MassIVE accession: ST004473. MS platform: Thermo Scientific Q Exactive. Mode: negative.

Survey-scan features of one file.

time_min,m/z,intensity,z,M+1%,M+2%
1.97,353.201,2.4e5,1,22,-
1.98,483.170,6.3e5,1,26,-
1.98,504.945,4.1e5,-,-,-
1.98,281.060,2.3e5,-,-,-
1.98,337.185,2.2e5,-,-,-
1.98,263.165,3.0e5,-,-,-
1.99,253.966,1.0e6,2,16,-
2.00,316.117,4.3e5,2,34,-
2.00,323.169,3.4e5,1,21,-
2.00,506.942,2.9e5,1,25,23
2.00,283.111,9.0e5,1,17,-
2.00,385.131,5.6e5,1,18,-
2.00,235.098,3.3e5,-,-,-
2.00,309.154,2.4e5,-,-,-
2.02,865.503,9.1e5,-,-,-
2.02,308.120,3.8e5,2,37,-
2.02,322.178,3.1e5,-,-,-
2.03,316.134,2.7e5,2,40,-
2.03,182.010,2.5e5,-,-,-
2.03,296.120,2.4e5,2,48,-
2.03,229.959,2.0e5,-,-,-
2.04,228.913,3.3e5,-,-,-
2.04,261.150,2.5e5,-,-,-
2.04,867.511,2.1e5,1,33,-
2.06,299.078,1.4e6,-,-,-
2.06,314.976,1.1e6,-,-,-
2.06,230.013,8.7e5,-,-,-
2.06,866.506,5.3e5,-,-,-
2.06,277.185,3.1e5,-,-,-
2.06,223.134,8.1e5,1,14,-
2.06,216.034,5.7e5,-,-,-
2.06,193.087,5.6e5,1,12,-
2.06,239.014,4.7e5,-,-,-
2.06,297.244,3.4e5,1,18,-
2.06,315.073,3.0e5,-,-,-
2.06,235.061,2.3e5,-,-,-
2.06,221.119,2.2e5,-,-,-
2.07,432.222,1.0e6,-,-,-
2.07,221.046,4.3e5,1,14,-
2.07,269.213,3.6e5,1,21,-
2.08,292.116,2.7e5,-,-,-
2.09,195.030,5.1e5,-,-,-
2.09,268.998,4.4e5,-,-,-
2.09,299.095,3.4e5,-,-,-
2.09,283.083,1.5e6,1,14,-
2.09,293.631,1.4e6,2,35,-
2.09,291.615,9.3e5,-,-,-
2.09,217.018,3.0e5,-,-,-
2.09,398.336,2.7e5,-,-,-
2.10,285.615,1.3e6,2,27,-
2.10,551.268,4.2e5,1,30,-
2.10,433.226,2.7e5,-,-,-
2.10,284.607,2.3e5,-,-,-
2.12,281.124,2.9e5,-,-,-
2.13,193.051,1.3e6,1,11,-
2.13,169.014,4.7e5,-,-,-
2.13,553.284,3.7e5,-,-,-
2.13,280.613,2.6e5,-,-,-
2.13,313.275,2.6e5,-,-,-
2.13,278.607,1.2e6,2,33,-
2.13,280.622,8.1e5,-,-,-
2.13,207.066,3.6e5,-,-,-
2.13,262.096,2.4e5,-,-,-
2.14,497.168,1.5e6,1,27,9
2.14,179.035,1.2e6,1,12,-
2.14,255.088,1.2e6,2,28,-
2.14,257.213,5.6e5,1,18,-
2.14,411.349,5.0e5,1,28,-
2.15,207.012,3.3e5,-,-,-
2.15,249.078,1.1e6,2,29,-
2.15,239.129,9.2e5,1,15,-
2.16,241.574,5.7e5,2,19,-
2.16,121.066,2.7e5,-,-,-
2.17,339.182,4.2e5,-,-,-
2.17,172.025,3.5e5,-,-,-
2.17,279.160,2.7e5,-,-,-
2.17,483.152,2.4e5,-,-,-
2.18,234.065,4.1e5,-,-,-
2.18,450.302,3.3e5,-,-,-
2.19,285.062,4.4e5,-,-,-
2.19,151.040,3.6e5,-,-,-
2.19,247.072,3.1e5,-,-,-
2.19,817.502,4.1e5,-,-,-
2.19,285.244,2.9e5,-,-,-
2.20,271.228,1.0e6,1,18,-
2.20,342.237,3.5e5,-,-,-
2.20,794.506,2.2e5,-,-,-
2.20,369.301,1.3e6,1,30,-
2.20,229.181,1.2e6,-,-,-
2.20,441.322,6.7e5,-,-,-
2.20,465.431,5.3e5,-,-,-
2.20,213.012,2.2e5,-,-,-
2.21,473.165,6.1e5,-,-,-
2.21,163.487,4.7e5,-,-,-
2.21,437.400,4.5e5,-,-,-
2.21,428.318,4.0e5,-,-,-
2.21,455.338,4.0e5,-,-,-
2.21,493.426,3.4e5,-,-,-
2.21,93.035,2.6e5,-,-,-
2.21,452.383,2.3e5,-,-,-
2.21,137.024,1.1e6,-,-,-
2.21,416.317,9.1e5,-,-,-
2.21,426.302,5.5e5,-,-,-
2.21,440.318,4.4e5,-,-,-
2.21,795.518,3.6e5,-,-,-
2.21,425.218,2.4e5,-,-,-
2.22,402.301,1.2e6,1,29,-
2.22,431.336,6.1e5,-,-,-
2.22,793.503,4.5e5,-,-,-
2.22,414.305,4.2e5,-,-,-
2.22,300.620,3.8e5,-,-,-
2.22,367.358,1.4e6,1,29,-
2.22,353.343,1.1e6,-,-,-
2.22,509.421,9.6e5,1,28,-
2.22,325.311,8.2e5,-,-,-
2.22,181.087,8.1e5,-,-,-
2.22,327.465,5.6e5,-,-,-
2.22,339.217,4.4e5,-,-,-
2.22,291.160,3.2e5,-,-,-
2.22,284.247,3.1e5,-,-,-
2.22,309.135,2.7e5,-,-,-
2.22,283.155,2.6e5,-,-,-
2.22,429.322,2.4e5,-,-,-
2.22,397.187,2.3e5,-,-,-
2.22,511.437,2.3e5,-,-,-
2.22,411.215,2.2e5,-,-,-
2.22,411.203,2.0e5,-,-,-
2.23,359.296,1.3e6,1,34,-
2.23,423.221,9.4e5,1,25,-
2.23,424.388,7.0e5,-,-,-
2.23,409.237,4.5e5,-,-,-
2.23,479.411,4.5e5,-,-,-
2.23,507.406,2.9e5,-,-,-
2.23,368.263,2.7e5,-,-,-
2.23,197.082,2.2e5,-,-,-
2.23,277.145,1.3e6,1,17,-
2.23,395.353,1.2e6,-,-,-
2.23,327.004,8.6e5,-,-,-
2.23,351.327,6.9e5,-,-,-
2.23,451.379,6.9e5,-,-,-
2.23,325.217,5.5e5,-,-,-
2.23,743.487,4.6e5,-,-,-
2.23,345.156,3.8e5,-,-,-
2.23,424.352,3.6e5,-,-,-
2.23,387.275,3.5e5,-,-,-
2.23,455.265,2.9e5,-,-,-
2.23,409.369,2.7e5,-,-,-
2.23,213.041,2.7e5,-,-,-
2.23,324.115,2.6e5,-,-,-
2.23,427.270,2.5e5,-,-,-
2.23,385.114,2.3e5,-,-,-
2.23,393.321,2.3e5,-,-,-
2.23,767.488,2.2e5,-,-,-
2.23,384.284,2.2e5,-,-,-
2.24,215.165,1.5e6,1,16,-
2.24,394.333,9.0e5,-,-,-
2.24,239.093,4.7e5,-,-,-
2.24,465.395,4.6e5,-,-,-
2.24,241.145,4.5e5,-,-,-
2.24,307.119,3.6e5,-,-,-
2.24,201.113,3.6e5,-,-,-
2.24,453.286,3.5e5,-,-,-
2.24,551.468,3.4e5,-,-,-
2.24,257.140,3.2e5,-,-,-
2.24,401.291,3.0e5,-,-,-
2.24,356.253,2.9e5,-,-,-
2.24,415.271,2.8e5,-,-,-
2.24,413.182,2.7e5,-,-,-
2.24,360.201,2.6e5,-,-,-
2.24,523.437,2.6e5,-,-,-
2.24,367.176,2.6e5,-,-,-
2.24,401.182,2.3e5,-,-,-
2.24,382.332,1.2e6,1,35,-
2.24,243.197,8.3e5,-,-,-
2.24,296.112,5.4e5,-,-,-
2.24,263.131,5.0e5,-,-,-
2.24,269.067,3.1e5,-,-,-
2.24,425.255,3.0e5,-,-,-
2.24,553.448,2.9e5,-,-,-
2.24,385.187,2.8e5,-,-,-
2.24,98.949,2.6e5,-,-,-
2.24,415.161,2.6e5,-,-,-
2.24,481.317,2.4e5,-,-,-
2.24,499.364,2.4e5,-,-,-
2.24,471.260,2.3e5,-,-,-
2.24,367.140,2.2e5,-,-,-
2.25,169.087,1.5e6,-,-,-
2.25,437.364,1.1e6,-,-,-
2.25,283.410,1.1e6,-,-,-
2.25,327.459,8.6e5,-,-,-
2.25,303.395,8.1e5,-,-,-
2.25,509.385,5.9e5,-,-,-
2.25,459.345,4.9e5,-,-,-
2.25,659.505,4.9e5,-,-,-
2.25,361.312,4.4e5,-,-,-
2.25,421.333,4.1e5,-,-,-
2.25,413.255,3.8e5,-,-,-
2.25,479.374,3.7e5,-,-,-
2.25,495.369,3.6e5,-,-,-
2.25,371.244,3.6e5,-,-,-
